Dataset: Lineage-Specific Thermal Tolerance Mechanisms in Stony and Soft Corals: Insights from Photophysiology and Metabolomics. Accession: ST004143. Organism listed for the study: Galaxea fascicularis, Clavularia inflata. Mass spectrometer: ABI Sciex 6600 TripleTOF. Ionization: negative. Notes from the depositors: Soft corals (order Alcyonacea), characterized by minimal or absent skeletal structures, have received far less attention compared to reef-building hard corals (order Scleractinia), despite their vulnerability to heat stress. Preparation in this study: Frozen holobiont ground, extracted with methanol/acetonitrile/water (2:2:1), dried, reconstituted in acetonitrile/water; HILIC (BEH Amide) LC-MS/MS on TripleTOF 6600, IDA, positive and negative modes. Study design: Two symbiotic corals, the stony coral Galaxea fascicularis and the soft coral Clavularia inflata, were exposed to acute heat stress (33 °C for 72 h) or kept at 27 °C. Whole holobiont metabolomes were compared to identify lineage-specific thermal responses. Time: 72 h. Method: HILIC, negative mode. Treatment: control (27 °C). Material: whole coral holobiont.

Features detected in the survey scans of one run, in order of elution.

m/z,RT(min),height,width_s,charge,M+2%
563.254,2.11,3.4e3,11,-,-
945.525,2.11,2.9e3,8,-,-
214.398,2.12,3.3e4,9,3,-
635.366,2.12,1.2e4,9,1,-
165.055,2.12,1.1e4,9,-,-
728.298,2.12,1.0e4,8,-,-
330.083,2.12,8.8e3,11,-,-
215.064,2.12,7.2e3,9,-,-
1045.546,2.12,6.0e3,10,-,-
895.527,2.12,5.9e3,9,1,-
627.282,2.12,4.6e3,12,1,-
587.305,2.12,3.3e3,6,-,-
449.272,2.12,2.6e3,8,-,-
283.122,2.12,2.5e3,7,-,-
730.299,2.12,2.4e3,7,-,-
923.560,2.14,7.6e3,15,-,-
590.279,2.14,3.6e3,7,-,-
467.281,2.14,3.3e3,10,-,-
717.265,2.14,2.9e3,7,-,-
147.044,2.14,2.7e3,5,-,-
436.282,2.15,3.9e4,31,1,-
608.414,2.15,5.3e3,4,-,-
377.233,2.16,2.9e4,13,1,-
1043.541,2.16,2.0e4,9,1,-
265.109,2.16,5.6e3,10,-,-
477.277,2.16,2.8e3,21,-,-
1046.554,2.16,2.8e3,5,-,-
142.087,2.17,1.7e4,24,-,-
390.154,2.17,1.2e4,9,1,-
791.568,2.17,8.2e3,6,1,-
936.651,2.17,4.5e3,11,1,-
243.045,2.17,4.2e3,6,-,-
983.572,2.17,3.8e3,5,1,-
254.077,2.17,3.6e3,3,-,-
266.067,2.17,3.5e3,10,-,-
789.551,2.17,3.5e3,5,-,-
317.051,2.17,3.4e3,15,-,-
387.089,2.17,2.9e3,23,-,-
411.237,2.17,2.1e3,9,-,-
819.594,2.17,2.0e3,3,-,-
925.561,2.17,1.9e3,5,-,-
239.129,2.17,1.9e3,16,-,-
697.353,2.17,1.8e3,5,-,-
1018.542,2.18,3.0e4,3,1,-
579.259,2.18,1.3e4,6,1,-
796.559,2.18,1.2e4,4,1,-
763.539,2.18,9.5e3,5,-,-
606.275,2.18,9.4e3,7,1,-
580.383,2.18,9.0e3,4,1,-
834.579,2.18,5.0e3,9,-,-
144.012,2.18,4.7e3,7,-,-
309.075,2.18,4.3e3,23,-,-
991.516,2.18,3.9e3,6,-,-
545.286,2.18,3.8e3,23,-,-
939.576,2.18,3.8e3,3,-,-
295.103,2.18,3.7e3,9,-,-
603.294,2.18,3.4e3,7,-,-
376.034,2.18,3.2e3,9,-,-
961.589,2.18,2.7e3,3,-,-
278.108,2.18,2.7e3,11,-,-
331.109,2.18,2.5e3,4,-,-
761.525,2.18,2.3e3,3,-,-
510.292,2.18,2.0e3,4,-,-
577.243,2.19,2.2e4,7,1,-
582.393,2.19,1.5e4,4,1,-
955.544,2.19,1.3e4,5,1,-
604.258,2.19,1.2e4,7,1,-
253.093,2.19,1.1e4,20,-,-
305.175,2.19,6.8e3,8,-,-
775.345,2.19,5.1e3,4,1,-
304.094,2.19,3.6e3,7,-,-
807.491,2.19,3.0e3,9,-,-
936.577,2.20,1.9e4,4,1,37
1015.563,2.20,9.3e3,5,1,-
601.276,2.20,5.1e3,5,-,-
699.357,2.20,3.9e3,5,-,-
121.029,2.20,3.4e3,88,-,-
929.530,2.20,2.9e3,6,-,-
808.500,2.20,2.6e3,5,-,-
1003.563,2.20,1.9e3,5,-,-
997.555,2.21,2.6e4,15,1,29
422.976,2.21,1.9e4,8,1,11
968.716,2.21,1.5e4,4,1,-
1020.552,2.21,1.5e4,5,1,27
558.398,2.21,9.0e3,6,1,-
994.537,2.21,8.9e3,7,1,-
906.572,2.21,7.4e3,5,1,58
127.999,2.21,3.0e3,7,-,-
288.120,2.21,2.8e3,4,-,-
917.597,2.21,2.8e3,3,-,-
137.061,2.21,1.9e3,5,-,-
309.134,2.23,3.2e4,21,-,-
543.279,2.23,2.4e4,11,1,-
933.589,2.23,2.4e4,3,1,29
1019.578,2.23,8.2e3,4,-,-
969.528,2.23,7.6e3,9,-,-
141.055,2.23,6.0e3,13,-,-
222.397,2.23,5.5e3,7,-,-
806.595,2.23,3.7e3,7,-,-
908.638,2.23,3.6e3,5,-,-
231.087,2.23,3.0e3,10,-,-
848.578,2.23,2.9e3,7,-,-
371.111,2.23,2.8e3,8,-,-
846.588,2.23,2.7e3,3,-,-
581.293,2.23,2.6e3,5,-,-
954.681,2.23,1.9e3,5,-,-
556.381,2.24,2.2e4,5,1,-
921.559,2.24,1.8e4,9,1,-
774.543,2.24,1.2e4,6,1,-
554.367,2.24,5.6e3,5,-,-
218.398,2.24,3.7e3,5,-,-
989.547,2.24,2.7e3,11,-,-
968.521,2.24,2.7e3,9,-,-
413.288,2.24,2.0e3,3,-,-
279.119,2.24,1.9e3,5,-,-
532.384,2.25,2.3e4,5,1,-
991.558,2.25,1.5e4,7,1,-
904.593,2.25,1.2e4,4,1,-
939.604,2.25,4.4e3,8,1,-
929.524,2.25,3.1e3,10,-,-
899.613,2.25,3.0e3,7,-,-
473.312,2.25,2.5e3,3,-,-
878.625,2.26,2.8e4,4,1,-
880.637,2.26,2.6e4,6,1,-
776.560,2.26,2.5e4,7,1,-
892.606,2.26,1.9e4,5,1,-
696.507,2.26,7.1e3,3,-,-
709.512,2.26,4.9e3,6,-,-
765.548,2.26,4.8e3,10,-,-
924.657,2.26,4.0e3,6,-,-
876.605,2.26,3.9e3,3,-,-
890.592,2.26,3.7e3,15,1,-
281.064,2.26,2.5e3,6,-,-
267.146,2.26,2.3e3,6,-,-
171.102,2.27,3.3e4,16,1,-
896.637,2.27,2.8e4,6,1,30
736.526,2.27,2.6e4,4,1,-
894.619,2.27,1.8e4,6,1,-
822.565,2.27,7.0e3,8,-,-
885.639,2.27,5.8e3,8,-,-
899.626,2.27,4.8e3,5,-,-
971.541,2.27,4.8e3,9,-,-
199.061,2.27,4.5e3,16,-,-
872.593,2.27,4.0e3,7,-,-
970.533,2.27,3.9e3,11,-,-
748.151,2.27,3.3e3,6,-,-
819.573,2.27,2.9e3,3,-,-
977.580,2.27,2.8e3,4,-,-
822.435,2.27,2.6e3,5,-,-
922.655,2.27,2.5e3,7,-,-
762.540,2.27,2.5e3,5,-,-
198.077,2.27,2.0e3,8,-,-
808.612,2.27,1.9e3,4,-,-
734.510,2.28,8.1e3,4,1,-
836.574,2.28,5.7e3,3,-,-
720.208,2.28,5.6e3,4,1,-
97.029,2.28,3.6e3,8,-,-
927.577,2.28,3.4e3,4,-,-
112.040,2.28,3.3e3,14,-,-
1106.633,2.28,3.0e3,3,-,-
295.099,2.28,2.7e3,5,-,-
938.674,2.28,2.2e3,5,-,-
952.650,2.28,2.0e3,5,-,-
619.369,2.29,1.1e4,6,-,-
911.571,2.29,9.9e3,6,1,-
159.030,2.29,8.0e3,30,-,-
949.553,2.29,6.2e3,3,1,-
138.056,2.29,5.8e3,26,-,-
210.040,2.29,5.5e3,21,-,-
926.642,2.29,4.3e3,7,-,-
114.019,2.29,2.7e3,13,-,-
863.577,2.29,2.5e3,5,-,-
780.586,2.30,3.2e4,9,1,17
803.554,2.30,1.7e4,4,-,-
738.534,2.30,8.0e3,5,-,-
871.597,2.30,7.5e3,6,-,-
788.522,2.30,7.1e3,5,1,-
909.565,2.30,7.1e3,6,-,-
805.559,2.30,6.0e3,6,-,-
707.500,2.30,5.9e3,6,1,-
941.616,2.30,3.8e3,7,-,-
924.630,2.30,3.6e3,4,-,-
823.956,2.30,3.5e3,4,-,-
942.602,2.30,2.8e3,6,-,-
947.539,2.30,2.6e3,4,-,-
821.948,2.30,2.4e3,3,-,-
1039.660,2.30,2.2e3,3,-,-
914.586,2.30,2.1e3,4,-,-
839.565,2.31,2.5e4,3,-,-
794.568,2.31,2.2e4,4,1,-
810.563,2.31,1.8e4,6,1,-
174.041,2.31,1.7e4,16,1,-
766.554,2.31,1.2e4,3,-,-
862.589,2.31,9.9e3,3,-,-
765.532,2.31,7.4e3,3,-,-
681.484,2.31,6.2e3,6,1,-
809.580,2.31,5.8e3,8,-,-
920.645,2.31,5.3e3,10,1,-
504.351,2.31,4.7e3,5,-,-
641.500,2.31,4.5e3,10,1,-
160.042,2.31,4.5e3,6,-,-
740.504,2.31,4.2e3,3,-,-
679.468,2.31,3.9e3,4,1,-
705.484,2.31,3.5e3,6,-,-
823.564,2.31,3.5e3,6,-,-
522.291,2.31,3.2e3,14,-,-
918.627,2.31,3.2e3,3,1,-
560.305,2.31,3.2e3,16,-,-
187.053,2.31,2.9e3,7,-,-
331.113,2.31,2.4e3,7,-,-
463.294,2.31,1.9e3,6,-,-
373.070,2.31,1.8e3,9,-,-
593.354,2.32,3.0e4,4,1,-
842.585,2.32,2.6e4,6,1,-
782.535,2.32,9.2e3,4,1,-
784.560,2.32,8.9e3,3,1,-
767.531,2.32,5.3e3,5,-,-
683.555,2.32,4.8e3,4,-,-
233.104,2.32,4.4e3,8,-,-
694.478,2.32,2.4e3,3,-,-
353.232,2.33,2.4e4,23,1,-
796.551,2.33,1.2e4,5,1,-
671.512,2.33,3.9e3,14,1,-
479.277,2.33,3.3e3,17,-,-
848.596,2.33,3.0e3,5,-,-
529.254,2.33,3.0e3,9,-,-
380.107,2.33,2.0e3,6,-,-
831.613,2.34,3.9e4,3,-,-
844.601,2.34,3.4e4,4,1,38
613.229,2.34,1.9e4,4,1,23
244.082,2.34,1.5e4,14,-,-
754.501,2.34,1.2e4,4,1,-
521.286,2.34,1.1e4,11,-,-
738.507,2.34,8.0e3,3,1,-
607.182,2.34,6.2e3,8,1,-
267.098,2.34,5.0e3,11,-,-
786.530,2.34,4.2e3,4,-,-
886.614,2.34,4.2e3,6,1,-
605.355,2.34,4.2e3,9,1,-
669.496,2.34,4.0e3,4,-,-
245.090,2.34,4.0e3,14,-,-
872.625,2.34,3.8e3,5,-,-
700.524,2.34,2.9e3,4,-,-
730.571,2.34,2.6e3,4,-,-
698.515,2.34,2.4e3,3,-,-
235.072,2.34,2.3e3,22,-,-
945.529,2.34,2.2e3,4,-,-
741.517,2.34,2.0e3,3,-,-
806.587,2.35,3.5e4,4,1,30
494.323,2.35,1.3e4,4,-,-
528.258,2.35,8.3e3,8,-,-
821.571,2.35,7.0e3,4,-,-
655.523,2.35,6.7e3,4,-,-
219.175,2.35,4.2e3,100,-,-
885.627,2.35,3.7e3,6,-,-
728.552,2.35,3.3e3,4,-,-
673.487,2.35,3.3e3,7,1,-
742.532,2.35,3.1e3,3,-,-
670.207,2.35,2.9e3,8,-,-
513.290,2.35,2.2e3,7,-,-
270.109,2.35,1.9e3,9,-,-
762.562,2.37,7.0e3,3,-,-
736.489,2.37,5.7e3,4,-,-
60.017,2.37,2.8e3,43,-,-
776.578,2.38,3.6e4,4,1,-
541.263,2.38,2.7e4,9,1,-
793.550,2.38,8.3e3,4,-,-
784.546,2.38,6.9e3,3,1,-
604.260,2.38,6.6e3,6,-,-
702.457,2.38,4.4e3,8,-,-
358.125,2.38,2.5e3,6,-,-
716.519,2.38,2.3e3,3,-,-
580.361,2.38,2.0e3,4,-,-
155.082,2.39,8.6e3,6,-,-
128.071,2.39,8.6e3,7,-,-
310.116,2.39,6.7e3,6,-,-
141.017,2.39,5.4e3,10,-,-
577.324,2.39,3.3e3,14,-,-
182.047,2.40,3.0e4,7,1,-
772.512,2.40,2.1e4,4,1,-
336.120,2.40,2.5e3,5,-,-
289.033,2.40,2.3e3,6,-,-
647.368,2.40,1.8e3,3,-,-
764.543,2.41,1.2e4,3,1,52
829.607,2.41,1.1e4,3,-,-
582.376,2.41,8.3e3,10,1,-
245.044,2.41,7.1e3,6,-,-
430.134,2.41,6.5e3,6,-,-
606.275,2.41,5.4e3,6,-,-
244.052,2.41,5.3e3,5,-,-
627.283,2.41,5.2e3,7,1,-
770.497,2.41,4.9e3,3,-,-
174.993,2.41,4.9e3,7,-,-
236.992,2.41,4.8e3,7,-,-
173.003,2.41,4.1e3,8,-,-
122.975,2.41,3.4e3,6,-,-
457.147,2.41,3.3e3,6,-,-
299.018,2.41,2.9e3,5,-,-
425.125,2.41,2.7e3,3,-,-
197.026,2.41,2.6e3,5,-,-
603.294,2.41,2.5e3,5,-,-
637.284,2.41,2.4e3,6,-,-
539.249,2.41,2.3e3,7,-,-
578.333,2.41,2.3e3,7,-,-
267.046,2.41,2.2e3,4,-,-
95.952,2.41,1.9e3,3,-,-
609.187,2.41,1.9e3,7,-,-
619.338,2.41,1.8e3,5,-,-
242.070,2.42,4.0e4,7,1,-
254.071,2.42,1.8e4,8,-,-
568.396,2.42,1.4e4,9,1,-
738.340,2.42,1.2e4,7,1,16
194.049,2.42,5.9e3,5,-,-
466.293,2.42,5.0e3,3,-,-
124.991,2.42,2.9e3,19,-,-
493.129,2.42,2.7e3,5,-,-
251.051,2.42,2.3e3,6,-,-
305.087,2.42,2.0e3,7,-,-
1011.613,2.42,1.9e3,4,-,-
744.481,2.43,2.5e4,3,1,-
858.588,2.43,1.9e4,3,1,-
509.286,2.43,1.2e4,6,1,-
554.344,2.43,6.2e3,8,-,-
490.204,2.43,6.0e3,5,-,-
848.577,2.43,5.5e3,4,-,-
790.616,2.43,4.9e3,2,-,-
480.306,2.43,4.1e3,17,-,-
587.503,2.43,4.0e3,5,-,-
847.598,2.43,3.5e3,5,-,-
985.584,2.43,3.5e3,7,-,-
1010.592,2.43,2.9e3,5,-,-
1072.590,2.43,2.7e3,3,1,-
740.256,2.43,2.6e3,3,-,-
1030.580,2.43,2.5e3,6,-,-
1039.550,2.43,2.4e3,3,-,-
627.210,2.44,1.1e4,3,1,38
1044.598,2.44,1.0e4,7,-,-
774.525,2.44,8.9e3,7,1,-
964.686,2.44,6.4e3,4,1,-
497.287,2.44,2.4e3,20,-,-
559.470,2.44,2.2e3,4,-,-
183.003,2.44,1.8e3,7,-,-
579.258,2.45,1.4e4,5,-,-
577.240,2.45,1.4e4,13,1,-
1069.611,2.45,5.8e3,5,1,36
831.588,2.45,4.7e3,5,-,-
940.641,2.45,3.7e3,3,-,-
581.257,2.45,2.7e3,3,-,-
123.902,2.45,2.4e3,17,-,-
427.143,2.45,1.9e3,10,-,-
180.033,2.46,2.6e4,8,1,-
218.025,2.46,1.9e4,4,-,-
862.612,2.46,1.9e4,7,1,-
802.553,2.46,1.2e4,6,-,-
499.276,2.46,9.5e3,5,1,-
230.026,2.46,7.9e3,5,-,-
284.125,2.46,6.9e3,5,-,-
220.023,2.46,6.8e3,5,-,-
746.496,2.46,5.8e3,5,1,-
1009.592,2.46,5.1e3,5,-,-
96.960,2.46,4.2e3,9,-,-
448.292,2.46,3.1e3,4,-,-
507.438,2.46,2.7e3,5,-,-
659.232,2.46,2.1e3,4,-,-
596.140,2.46,2.1e3,3,-,-
198.040,2.46,2.1e3,12,-,-
257.115,2.46,2.1e3,8,-,-
936.654,2.47,2.3e4,5,1,12
268.094,2.47,1.6e4,5,-,-
1176.590,2.47,1.3e4,5,1,46
224.104,2.47,6.0e3,4,-,-
698.557,2.47,5.1e3,5,-,-
950.636,2.47,3.5e3,3,-,-
1174.575,2.47,3.3e3,4,-,-
1188.582,2.47,2.5e3,3,-,-
820.564,2.47,2.3e3,3,-,-
1045.572,2.48,3.2e4,4,1,49
834.582,2.48,2.2e4,6,1,-
912.610,2.48,2.0e4,3,1,45
804.542,2.48,1.7e4,4,1,30
1043.593,2.48,1.6e4,7,-,-
466.112,2.48,1.5e4,5,1,37
483.271,2.48,1.5e4,13,1,-
817.578,2.48,1.0e4,3,-,-
495.441,2.48,7.2e3,4,1,-
381.191,2.48,6.5e3,14,-,-
211.061,2.48,6.5e3,15,-,-
1003.565,2.48,5.6e3,8,1,-
609.315,2.48,5.1e3,3,-,-
712.572,2.48,4.2e3,6,-,-
1029.577,2.48,4.1e3,7,-,-
327.194,2.48,4.0e3,3,-,-
1150.574,2.48,3.8e3,3,1,-
601.268,2.48,3.7e3,14,-,-
182.930,2.48,3.0e3,5,-,-
740.604,2.48,2.6e3,4,-,-
210.087,2.48,2.4e3,4,-,-
351.217,2.49,2.3e4,25,-,-
481.255,2.49,1.6e4,3,1,-
983.572,2.49,1.3e4,7,-,-
